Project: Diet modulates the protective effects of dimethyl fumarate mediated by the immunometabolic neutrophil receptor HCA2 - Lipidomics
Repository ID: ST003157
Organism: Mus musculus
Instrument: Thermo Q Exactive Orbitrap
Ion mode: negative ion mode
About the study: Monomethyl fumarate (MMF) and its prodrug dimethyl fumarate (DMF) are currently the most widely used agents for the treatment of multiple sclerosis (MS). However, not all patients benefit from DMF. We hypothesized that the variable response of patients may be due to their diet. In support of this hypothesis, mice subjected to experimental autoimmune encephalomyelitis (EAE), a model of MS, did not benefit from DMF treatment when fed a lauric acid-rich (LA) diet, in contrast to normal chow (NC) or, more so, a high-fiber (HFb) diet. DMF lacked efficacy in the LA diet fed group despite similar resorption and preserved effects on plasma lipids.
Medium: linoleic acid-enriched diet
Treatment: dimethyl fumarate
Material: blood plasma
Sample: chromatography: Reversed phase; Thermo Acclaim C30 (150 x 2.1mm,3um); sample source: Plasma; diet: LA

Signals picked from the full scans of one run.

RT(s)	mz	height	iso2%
720	1862.146	1.2e5	82
720	1142.576	1.2e5	-
720	2076.141	1.1e5	-
720	2821.736	1.0e5	-
720	1122.546	9.8e4	-
720	1818.211	9.7e4	-
720	923.582	9.1e4	-
720	1797.159	8.6e4	-
720	1954.176	8.4e4	-
720	1886.190	8.0e4	-
720	2000.122	6.2e4	-
720	865.577	6.2e4	-
724	1128.559	9.0e5	17
724	1466.875	7.5e5	36
724	752.562	5.6e5	-
724	1196.547	4.9e5	18
724	936.597	4.5e5	-
724	1006.600	2.3e5	-
724	808.588	2.3e5	-
724	1004.584	2.1e5	-
724	2008.150	2.0e5	87
724	1074.589	1.8e5	-
724	1009.579	1.3e5	-
724	405.190	1.1e5	-
724	1915.153	9.8e4	-
724	1145.550	9.6e4	-
724	780.561	8.6e4	-
724	1190.530	8.4e4	-
724	2145.124	8.3e4	-
724	1036.612	8.0e4	-
724	1534.864	7.8e4	-
724	1982.138	6.9e4	-
724	1888.160	6.8e4	-
727	786.613	3.3e5	-
727	1264.532	2.8e5	23
727	740.607	2.8e5	-
727	674.515	1.9e5	-
727	926.569	1.9e5	-
727	844.653	1.7e5	-
727	1332.522	1.6e5	-
727	798.648	1.4e5	-
727	1118.530	1.2e5	56
727	1077.561	1.2e5	-
727	1415.866	1.1e5	-
727	1072.573	1.0e5	-
727	1210.564	1.0e5	-
727	871.658	1.0e5	-
727	995.561	9.9e4	-
727	1400.507	9.6e4	-
727	1054.558	8.9e4	-
727	1186.517	8.7e4	-
727	905.679	8.3e4	-
727	1278.550	8.3e4	-
727	1957.150	7.7e4	-
727	1930.141	7.2e4	-
730	860.545	4.4e5	15
730	901.585	2.5e5	-
730	928.533	2.4e5	-
730	772.633	2.4e5	-
730	818.634	2.1e5	-
730	1034.555	2.1e5	-
730	1701.197	1.6e5	-
730	1769.180	1.3e5	-
730	1837.164	1.1e5	-
730	1170.527	9.1e4	-
730	990.568	7.7e4	-
730	1906.153	6.7e4	-
733	816.615	1.1e6	-
733	957.572	8.9e5	17
733	1025.560	4.4e5	-
733	836.545	4.4e5	-
733	768.520	3.3e5	-
733	1093.548	2.9e5	-
733	1102.541	1.5e5	-
733	756.593	1.4e5	-
733	996.521	1.4e5	-
733	940.552	1.0e5	-
733	325.185	6.4e4	-
733	1238.518	4.5e4	-
734	844.551	7.2e5	-
738	866.630	7.4e5	-
738	834.569	5.2e5	-
738	980.584	5.2e5	-
738	738.511	5.1e5	-
738	956.678	4.2e5	-
738	1048.574	3.3e5	-
738	855.662	2.8e5	-
738	1086.589	1.8e5	-
741	912.597	9.8e5	-
741	950.613	9.6e5	-
741	784.588	8.4e5	-
741	780.593	5.6e5	-
741	908.601	5.5e5	-
741	1018.601	3.3e5	-
741	727.551	3.3e5	-
741	1793.198	2.1e5	-
741	896.638	1.8e5	-
744	818.533	1.1e6	-
744	1656.218	1.0e6	43
744	1694.232	1.0e6	67
744	1562.151	8.8e5	-
744	822.604	7.0e5	-
744	1652.224	4.9e5	59
744	1762.221	4.4e5	54
744	764.526	4.0e5	-
744	1724.204	3.7e5	-
744	982.688	3.7e5	-
744	1522.900	3.4e5	-
744	1570.049	3.4e5	-
744	810.568	3.2e5	-
744	293.176	3.0e5	-
744	1616.862	2.7e5	-
744	1721.213	2.5e5	-
744	1237.242	2.3e5	-
744	1642.541	2.2e5	-
744	1589.172	2.0e5	-
744	1682.235	1.7e5	-
748	2479.814	1.1e6	-
748	1887.192	1.0e6	-
748	1980.855	9.2e5	-
748	1887.695	9.2e5	-
748	846.580	8.6e5	49
748	2015.850	7.2e5	-
748	2015.348	6.7e5	-
748	2547.797	6.0e5	-
748	1608.544	5.8e5	-
748	900.635	5.5e5	-
748	1921.685	5.1e5	-
748	2360.473	5.1e5	-
748	938.612	5.1e5	-
748	873.598	5.0e5	-
748	343.995	4.7e5	-
748	2615.786	3.3e5	-
748	1955.184	3.0e5	-
748	1203.246	3.0e5	-
748	1514.880	2.9e5	-
748	2048.843	2.9e5	-
748	797.531	2.6e5	-
748	1570.550	2.3e5	-
748	1727.186	2.2e5	-
748	2083.338	2.2e5	-
748	1677.035	2.1e5	-
748	2683.765	1.8e5	-
748	1750.219	1.7e5	-
748	986.570	1.6e5	-
748	2428.458	1.5e5	-
748	362.167	1.1e5	-
752	1872.173	5.1e5	69
752	810.603	4.0e5	-
752	914.566	3.2e5	-
752	1940.168	2.6e5	-
752	2685.784	2.1e5	-
752	941.589	1.5e5	-
752	1795.180	1.5e5	-
752	995.597	1.5e5	-
752	892.643	1.3e5	-
756	702.547	4.0e5	-
756	1002.539	3.4e5	-
756	1070.529	1.8e5	-
756	1822.173	1.3e5	-
760	2268.484	5.0e5	-
760	872.624	4.3e5	-
760	906.622	3.5e5	-
760	728.560	3.1e5	-
763	1617.253	1.0e6	-
763	1712.199	6.9e5	91
763	1662.183	6.4e5	-
763	1659.226	4.5e5	46
763	1550.551	3.5e5	-
763	820.613	3.4e5	-
763	1849.181	2.8e5	-
766	1537.546	9.7e5	-
766	1143.744	8.7e5	-
766	2382.800	6.8e5	-
766	1572.541	4.6e5	-
766	2327.147	3.7e5	-
766	1584.937	3.3e5	-
766	2502.829	3.1e5	37
766	778.578	3.1e5	-
766	2405.841	3.1e5	-
766	2450.799	3.0e5	-
766	2447.828	2.0e5	-
766	1633.220	1.9e5	-
770	1634.230	7.4e5	52
770	773.533	7.4e5	-
770	1931.851	7.1e5	-
770	2434.835	6.9e5	-
770	914.613	6.4e5	-
770	1610.185	5.0e5	83
770	438.098	5.0e5	-
770	267.653	4.7e5	-
770	894.619	3.9e5	-
770	1019.538	3.7e5	-
770	992.548	3.5e5	-
770	2379.832	3.4e5	-
770	267.541	3.2e5	-
770	498.784	2.6e5	-
770	1638.204	2.6e5	-
770	1680.176	1.9e5	-
770	2490.813	1.8e5	-
